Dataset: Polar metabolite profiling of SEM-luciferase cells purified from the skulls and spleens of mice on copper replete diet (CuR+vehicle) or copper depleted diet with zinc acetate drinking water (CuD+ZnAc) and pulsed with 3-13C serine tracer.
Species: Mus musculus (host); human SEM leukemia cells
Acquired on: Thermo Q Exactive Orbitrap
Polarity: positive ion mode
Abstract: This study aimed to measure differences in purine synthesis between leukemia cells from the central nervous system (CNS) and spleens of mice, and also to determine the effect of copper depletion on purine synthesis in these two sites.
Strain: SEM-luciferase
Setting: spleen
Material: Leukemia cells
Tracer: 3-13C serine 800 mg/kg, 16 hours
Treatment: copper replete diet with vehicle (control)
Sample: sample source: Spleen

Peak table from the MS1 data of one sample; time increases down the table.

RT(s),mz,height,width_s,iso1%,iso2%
567,86.096,1.5e5,13,-,-
567,123.043,1.4e5,10,-,-
567,472.310,1.4e5,7,-,-
567,160.096,1.3e5,16,-,-
568,131.117,5.5e5,38,-,-
568,174.997,3.8e5,23,-,-
568,319.050,2.2e5,30,-,-
568,423.070,1.7e5,9,-,-
569,322.063,6.5e5,17,-,-
569,384.058,5.3e5,16,-,-
569,260.069,3.6e5,29,-,-
569,185.091,1.3e5,9,-,-
571,615.121,8.9e5,13,26,-
571,245.036,6.4e5,13,-,-
571,289.045,4.4e5,26,-,-
571,251.179,2.3e5,92,-,-
571,209.152,2.3e5,85,-,-
571,271.070,1.8e5,25,-,-
571,614.450,1.5e5,67,-,-
572,276.109,2.9e5,15,-,-
572,377.998,1.8e5,17,-,-
572,109.101,1.0e5,10,-,-
573,295.102,7.2e5,7,-,-
573,365.063,5.2e5,13,-,-
573,232.077,4.7e5,24,-,-
573,303.070,4.0e5,20,-,-
573,771.058,3.1e5,10,-,-
573,319.063,3.0e5,21,-,-
573,366.047,3.0e5,12,-,-
573,339.087,2.8e5,13,-,-
573,164.102,2.6e5,18,-,-
573,242.061,2.6e5,15,-,-
573,213.085,2.3e5,12,-,-
573,97.076,2.1e5,8,-,-
573,965.076,2.1e5,12,-,-
573,304.054,2.0e5,18,-,-
573,545.994,2.0e5,10,-,-
573,195.076,1.4e5,15,-,-
574,150.112,1.3e5,16,-,-
575,356.006,4.5e5,17,-,-
575,890.099,4.1e5,10,-,-
575,590.989,3.5e5,16,-,-
575,249.039,2.9e5,15,-,-
575,710.041,2.8e5,7,-,-
575,732.011,2.2e5,9,-,-
575,386.042,2.1e5,8,-,-
575,138.042,2.0e5,12,-,-
575,347.151,1.5e5,12,-,-
575,118.079,1.5e5,31,-,-
575,397.027,1.4e5,5,-,-
575,152.033,1.1e5,10,-,-
576,722.476,7.2e5,176,-,-
576,484.077,5.4e5,18,-,-
576,325.078,4.8e5,18,-,-
576,757.057,4.2e5,13,35,-
576,697.068,3.3e5,8,-,-
576,165.011,2.6e5,24,-,-
576,497.012,2.6e5,12,-,-
576,312.103,2.4e5,54,-,-
576,532.086,1.7e5,12,-,-
576,134.117,1.6e5,42,-,-
576,489.332,1.5e5,86,-,-
576,256.221,1.4e5,10,-,-
576,89.107,1.4e5,23,-,-
577,142.020,4.8e5,12,-,-
577,587.032,2.4e5,13,-,-
577,353.098,1.6e5,12,-,-
577,142.071,1.4e5,8,-,-
579,512.023,7.0e5,15,-,-
579,772.080,4.3e5,14,-,-
579,142.018,2.3e5,17,-,-
579,139.052,2.2e5,15,-,-
579,233.062,2.2e5,14,-,-
579,426.046,2.0e5,13,-,-
579,112.095,1.8e5,46,-,-
579,411.355,1.7e5,89,-,-
579,160.180,1.7e5,40,-,-
579,396.177,1.7e5,140,-,-
579,140.070,1.6e5,12,-,-
579,746.572,1.2e5,12,-,-
579,124.040,1.2e5,13,-,-
579,154.044,9.8e4,5,-,-
580,706.069,4.9e5,12,-,-
580,109.076,1.5e5,24,-,-
581,143.023,3.0e5,20,-,-
581,465.992,2.7e5,14,-,-
581,653.041,2.3e5,12,-,-
581,283.052,1.9e5,9,-,-
581,223.030,1.5e5,17,-,-
581,194.084,1.4e5,17,-,-
581,170.092,1.2e5,12,-,-
581,213.158,1.1e5,27,-,-
581,366.281,1.0e5,16,-,-
582,425.045,6.5e5,13,-,-
582,146.164,5.8e5,17,-,-
582,205.020,4.4e5,15,-,-
582,246.043,4.4e5,20,-,-
582,270.140,3.8e5,24,-,-
582,847.092,1.6e5,8,-,-
582,210.074,1.4e5,51,-,-
582,110.071,1.1e5,8,-,-
582,166.097,1.0e5,25,-,-
583,342.996,3.9e5,20,-,-
583,179.981,3.7e5,21,-,-
583,231.006,2.6e5,17,-,-
583,306.019,2.6e5,17,-,-
583,566.053,2.1e5,14,-,-
583,234.072,1.6e5,17,-,-
583,146.081,1.5e5,79,-,-
583,185.091,1.4e5,115,-,-
583,371.999,1.3e5,6,-,-
583,204.121,1.1e5,29,-,-
583,198.112,1.0e5,8,-,-
584,410.352,5.7e5,200,-,-
584,358.081,4.6e5,51,-,-
584,286.239,4.6e5,389,-,-
584,142.020,4.3e5,17,-,-
584,142.021,4.2e5,10,-,-
584,220.000,3.9e5,23,-,-
584,204.132,2.0e5,9,-,-
584,142.033,1.8e5,20,-,-
584,204.048,1.8e5,18,-,-
584,150.127,1.3e5,118,-,-
584,167.081,1.2e5,130,-,-
584,209.001,1.1e5,8,-,-
584,305.002,1.1e5,12,-,-
584,364.975,1.0e5,12,-,-
584,721.959,1.0e5,15,-,-
585,185.989,5.5e5,31,-,-
585,326.995,4.3e5,28,-,-
585,104.103,3.7e5,14,-,-
585,262.096,3.4e5,15,-,-
585,264.052,1.7e5,14,-,-
585,94.045,1.3e5,13,-,-
587,161.992,2.2e5,20,-,-
587,577.380,2.0e5,39,-,-
587,162.112,1.8e5,69,-,-
587,708.453,1.7e5,98,-,-
587,375.072,1.4e5,21,-,-
587,665.431,1.4e5,118,-,-
587,758.537,1.3e5,16,-,-
587,124.040,1.3e5,42,-,-
587,380.318,1.3e5,49,-,-
587,328.096,1.2e5,17,-,-
587,290.231,1.2e5,10,-,-
587,598.969,1.2e5,15,-,-
587,135.080,1.2e5,13,-,-
587,142.072,1.1e5,8,-,-
588,232.136,3.1e5,14,-,-
588,221.074,2.8e5,13,-,-
588,142.086,1.0e5,8,-,-
588,140.070,1.0e5,9,-,-
589,105.104,3.3e5,31,-,-
589,466.067,1.7e5,24,-,-
589,303.071,1.5e5,23,-,-
589,208.168,1.3e5,104,-,-
589,242.061,1.3e5,22,-,-
589,97.076,1.3e5,7,-,-
589,120.044,1.1e5,78,-,-
589,158.117,1.1e5,17,-,-
589,174.075,1.0e5,5,-,-
590,256.169,1.2e5,31,-,-
590,386.143,1.2e5,55,-,-
590,85.076,1.2e5,8,-,-
590,389.052,9.4e4,12,-,-
592,597.966,3.8e5,27,-,-
592,302.987,1.8e5,14,-,-
592,429.363,1.4e5,182,-,-
592,422.956,1.4e5,15,-,-
592,282.123,1.0e5,10,-,-
594,465.049,3.1e5,15,-,-
594,353.091,1.9e5,18,-,-
594,217.079,1.8e5,77,-,-
594,104.078,1.7e5,18,-,-
594,335.083,1.5e5,25,-,-
594,476.064,1.3e5,7,-,-
594,411.091,1.2e5,6,-,-
594,475.066,1.1e5,7,-,-
594,845.411,1.0e5,18,-,-
594,234.144,1.0e5,5,-,-
595,221.014,2.6e5,29,-,-
595,400.954,1.3e5,13,-,-
596,205.002,1.3e5,18,-,-
596,163.132,1.1e5,6,-,-
596,401.896,1.1e5,10,-,-
596,299.958,1.1e5,12,-,-
596,146.044,8.9e4,10,-,-
597,322.063,1.2e5,38,-,-
597,402.034,1.1e5,13,-,-
597,403.096,1.1e5,16,-,-
597,236.091,1.1e5,8,-,-
597,357.039,1.0e5,7,-,-
597,142.049,9.8e4,20,-,-
597,413.984,8.9e4,9,-,-
598,248.081,1.6e5,14,-,-
598,321.938,1.0e5,10,-,-
598,391.067,1.0e5,16,-,-
598,482.084,9.3e4,14,-,-
598,382.323,9.2e4,14,-,-
599,300.972,2.2e5,21,-,-
